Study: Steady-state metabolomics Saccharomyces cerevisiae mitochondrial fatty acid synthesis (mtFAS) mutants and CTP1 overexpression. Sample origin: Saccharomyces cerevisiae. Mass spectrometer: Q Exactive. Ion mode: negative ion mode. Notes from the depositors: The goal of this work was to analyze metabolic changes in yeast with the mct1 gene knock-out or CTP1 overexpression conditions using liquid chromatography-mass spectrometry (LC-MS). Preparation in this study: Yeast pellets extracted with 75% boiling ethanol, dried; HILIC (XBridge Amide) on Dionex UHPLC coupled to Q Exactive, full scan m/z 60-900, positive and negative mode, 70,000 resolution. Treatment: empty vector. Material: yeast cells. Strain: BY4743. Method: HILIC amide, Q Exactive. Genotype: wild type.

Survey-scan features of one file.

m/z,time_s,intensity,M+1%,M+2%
367.105,501,2.2e7,14,-
294.065,501,6.9e6,-,-
366.109,501,6.6e6,-,-
291.102,501,6.5e6,-,-
381.130,501,6.3e6,-,-
301.104,501,6.1e6,-,-
203.083,501,5.8e6,-,-
322.114,501,4.9e6,-,-
230.115,501,4.7e6,-,-
283.105,501,4.6e6,-,-
393.188,501,4.5e6,-,-
257.114,501,4.6e6,-,-
172.098,502,1.2e7,-,-
164.072,502,2.3e7,11,-
83.014,502,1.4e7,-,-
73.029,502,1.3e7,-,-
129.050,502,1.1e7,-,-
226.109,502,8.2e6,-,-
82.030,502,7.4e6,-,-
97.030,502,7.0e6,-,-
103.004,502,6.8e6,-,-
115.077,502,5.5e6,-,-
110.098,502,4.9e6,-,-
147.045,502,4.9e6,-,-
424.032,503,5.0e6,-,-
333.130,503,1.9e7,-,-
175.061,503,2.2e7,-,-
217.030,503,1.6e7,-,-
293.143,503,1.0e7,-,-
229.048,504,2.7e7,-,-
195.051,504,2.5e7,7,-
164.072,504,2.2e7,-,-
129.020,504,1.5e7,-,-
252.088,504,1.4e7,-,-
99.009,504,1.1e7,-,-
75.009,504,9.4e6,-,-
175.025,504,8.7e6,-,-
141.020,504,7.1e6,-,-
117.020,504,6.6e6,-,-
115.004,504,6.1e6,-,-
